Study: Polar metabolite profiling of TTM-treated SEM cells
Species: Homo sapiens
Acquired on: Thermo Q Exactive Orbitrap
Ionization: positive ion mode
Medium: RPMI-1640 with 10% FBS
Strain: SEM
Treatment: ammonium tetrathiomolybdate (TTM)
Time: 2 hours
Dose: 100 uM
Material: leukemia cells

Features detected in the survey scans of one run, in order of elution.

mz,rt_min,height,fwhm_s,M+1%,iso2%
139.125,5.67,1.2e5,14,-,-
144.139,5.67,1.1e5,10,-,-
229.200,5.67,1.1e5,43,-,-
121.076,5.67,1.0e5,16,-,-
119.084,5.69,3.8e5,10,-,-
218.086,5.69,2.4e5,20,-,-
233.103,5.69,1.5e5,14,-,-
282.098,5.69,1.4e5,77,-,-
452.396,5.69,1.3e5,12,-,-
127.073,5.69,1.0e5,12,-,-
158.191,5.69,9.8e4,7,-,-
275.077,5.69,9.5e4,12,-,-
155.046,5.69,9.1e4,13,-,-
477.952,5.69,9.0e4,16,-,-
218.139,5.69,8.7e4,14,-,-
118.082,5.71,5.7e5,23,-,-
150.077,5.71,5.1e5,33,-,-
118.090,5.71,4.8e5,16,-,-
118.092,5.71,2.3e5,23,-,-
153.103,5.71,1.2e5,21,-,-
128.144,5.71,8.9e4,8,-,-
247.167,5.72,1.4e5,140,-,-
118.094,5.72,1.3e5,16,-,-
119.093,5.72,1.2e5,14,-,-
314.181,5.72,1.1e5,14,-,-
874.902,5.72,8.9e4,18,-,-
129.105,5.74,3.2e5,9,-,-
79.029,5.74,1.1e5,10,-,-
118.095,5.74,9.6e4,13,-,-
336.312,5.76,1.2e5,40,-,-
335.107,5.76,1.1e5,17,-,-
331.003,5.76,9.9e4,44,-,-
356.098,5.78,8.9e4,15,-,-
325.104,5.78,8.7e4,18,-,-
284.198,5.78,8.0e4,5,-,-
193.002,5.80,5.4e5,6,-,-
163.076,5.80,1.0e5,40,-,-
376.125,5.80,9.1e4,20,-,-
207.018,5.82,7.5e5,6,-,-
253.119,5.82,1.4e5,22,-,-
274.275,5.82,1.3e5,44,-,-
408.370,5.82,1.1e5,53,-,-
308.280,5.82,9.4e4,24,-,-
512.417,5.82,9.1e4,50,-,-
294.055,5.84,1.0e5,22,-,-
282.118,5.84,9.3e4,15,-,-
101.060,5.84,8.4e4,31,-,-
173.056,5.86,4.7e5,37,-,-
325.121,5.86,3.2e5,28,-,-
420.957,5.86,3.0e5,81,-,-
468.391,5.86,1.4e5,59,-,-
368.426,5.86,1.3e5,77,-,-
114.067,5.86,1.2e5,22,-,-
120.070,5.86,1.2e5,13,-,-
474.011,5.86,1.1e5,30,-,-
372.130,5.86,9.8e4,9,-,-
117.085,5.86,9.6e4,8,-,-
354.286,5.86,8.6e4,16,-,-
251.103,5.88,6.1e5,32,-,-
336.130,5.88,8.6e4,16,-,-
263.103,5.90,4.9e5,27,-,-
226.160,5.90,1.0e5,50,-,-
144.102,5.90,9.1e4,31,-,-
339.118,5.90,9.0e4,9,-,-
281.114,5.94,3.6e5,30,-,-
102.066,5.94,1.3e5,15,-,-
424.110,5.94,1.1e5,16,-,-
260.094,5.94,9.3e4,20,-,-
140.082,5.94,7.6e4,13,-,-
155.054,5.96,7.6e5,17,-,-
157.061,5.96,5.8e5,29,-,-
278.105,5.96,2.8e5,23,-,-
136.022,5.96,1.7e5,102,-,-
166.108,5.96,1.6e5,23,-,-
285.081,5.96,1.4e5,16,-,-
157.072,5.96,1.2e5,16,-,-
350.109,5.96,1.1e5,7,-,-
200.104,5.96,1.1e5,51,-,-
449.339,5.96,1.0e5,38,-,-
123.081,5.96,9.4e4,21,-,-
165.103,5.96,7.7e4,13,-,-
548.012,5.97,3.9e5,28,28,-
132.066,5.97,2.9e5,7,-,-
231.110,5.97,2.3e5,21,-,-
104.053,5.97,2.2e5,20,-,-
137.046,5.97,2.0e5,39,-,-
140.045,5.97,1.8e5,21,-,-
152.055,5.97,1.6e5,23,-,-
452.396,5.97,1.1e5,37,-,-
812.980,5.97,1.1e5,24,-,-
536.167,5.97,1.1e5,8,-,-
272.186,5.97,9.9e4,21,-,-
403.307,5.97,8.6e4,30,-,-
189.075,5.99,3.1e5,23,-,-
177.096,5.99,9.6e4,17,-,-
158.068,6.01,4.3e5,23,-,-
198.044,6.01,1.9e5,45,-,-
159.092,6.01,1.1e5,21,-,-
129.105,6.03,2.8e5,38,-,-
172.068,6.03,2.2e5,21,-,-
158.084,6.03,1.7e5,27,-,-
570.459,6.03,1.1e5,43,-,-
151.062,6.05,1.8e5,24,-,-
180.033,6.05,1.6e5,42,-,-
663.456,6.05,8.2e4,23,-,-
186.124,6.05,8.2e4,31,-,-
109.064,6.07,5.5e5,23,-,-
155.069,6.07,4.7e5,23,-,-
218.176,6.07,1.6e5,22,-,-
277.137,6.07,1.3e5,28,-,-
247.110,6.07,1.3e5,31,-,-
120.070,6.07,1.2e5,16,-,-
379.995,6.07,1.1e5,9,-,-
107.066,6.07,9.9e4,17,-,-
362.109,6.07,8.8e4,9,-,-
276.128,6.09,2.9e5,31,-,-
204.101,6.09,1.6e5,20,-,-
139.087,6.09,1.6e5,24,-,-
214.100,6.09,7.7e4,19,-,-
90.548,6.09,7.6e4,12,-,-
84.045,6.11,7.1e5,53,-,-
138.077,6.11,5.4e5,37,-,-
237.197,6.11,4.1e5,84,-,-
242.103,6.11,1.9e5,35,-,-
134.118,6.11,1.8e5,40,-,-
146.060,6.11,1.7e5,30,-,-
103.052,6.11,9.3e4,24,-,-
102.052,6.13,1.9e5,27,-,-
224.077,6.13,1.2e5,17,-,-
172.072,6.13,1.1e5,13,-,-
121.063,6.13,9.4e4,29,-,-
74.060,6.15,3.7e5,49,-,-
576.006,6.15,3.4e5,38,27,-
144.085,6.15,1.7e5,52,-,-
257.150,6.15,1.0e5,15,-,-
307.077,6.15,8.4e4,10,-,-
185.045,6.15,8.2e4,7,-,-
556.443,6.15,7.5e4,16,-,-
167.155,6.17,7.9e5,475,14,-
260.113,6.17,6.2e5,52,-,-
516.040,6.17,6.2e5,42,23,-
72.045,6.17,5.7e5,43,-,-
457.305,6.17,3.0e5,146,-,-
189.124,6.17,2.0e5,21,-,-
602.003,6.17,1.6e5,42,-,-
229.100,6.17,1.3e5,22,-,-
445.384,6.17,1.2e5,42,-,-
240.099,6.17,1.1e5,19,-,-
207.125,6.17,9.7e4,13,-,-
169.098,6.17,7.8e4,12,-,-
199.181,6.19,1.9e5,37,-,-
182.191,6.19,1.4e5,42,-,-
360.363,6.19,1.2e5,12,-,-
496.422,6.19,1.1e5,23,-,-
680.481,6.19,1.1e5,6,-,-
446.225,6.19,1.1e5,32,-,-
789.621,6.19,1.0e5,15,-,-
211.181,6.19,9.6e4,27,-,-
251.047,6.19,9.4e4,16,-,-
279.181,6.19,8.3e4,9,-,-
87.092,6.19,8.3e4,27,-,-
162.009,6.19,7.9e4,24,-,-
119.082,6.21,6.7e5,44,-,-
79.029,6.21,9.7e4,30,-,-
120.061,6.22,1.5e5,43,-,-
338.109,6.22,1.1e5,16,-,-
326.255,6.22,1.0e5,42,-,-
358.369,6.22,8.6e4,30,-,-
290.124,6.22,8.5e4,8,-,-
679.980,6.24,1.7e5,39,-,-
302.017,6.24,1.6e5,39,-,-
84.064,6.24,1.0e5,36,-,-
102.059,6.26,1.7e5,17,-,-
435.940,6.28,2.1e5,72,-,-
242.078,6.28,1.9e5,30,-,-
536.167,6.28,1.0e5,16,-,-
185.165,6.30,2.2e5,37,-,-
174.096,6.30,9.7e4,14,-,-
154.134,6.30,8.7e4,16,-,-
354.286,6.30,7.8e4,14,-,-
216.098,6.32,7.8e4,16,-,-
459.977,6.34,1.6e5,55,-,-
159.084,6.34,1.1e5,12,-,-
333.203,6.34,1.0e5,13,-,-
169.171,6.34,8.9e4,17,-,-
193.144,6.34,7.9e4,14,-,-
379.995,6.34,7.9e4,9,-,-
294.055,6.36,7.4e4,12,-,-
817.936,6.38,2.4e5,83,-,-
830.909,6.38,1.7e5,102,-,-
142.064,6.38,1.3e5,12,-,-
595.959,6.38,1.1e5,25,-,-
160.074,6.38,1.0e5,15,-,-
836.917,6.40,5.2e5,50,-,-
277.112,6.40,2.3e5,44,-,-
852.892,6.40,1.9e5,31,-,-
244.093,6.40,1.9e5,35,-,-
297.193,6.40,9.5e4,29,-,-
90.548,6.40,9.0e4,14,-,-
513.088,6.42,7.9e5,64,23,-
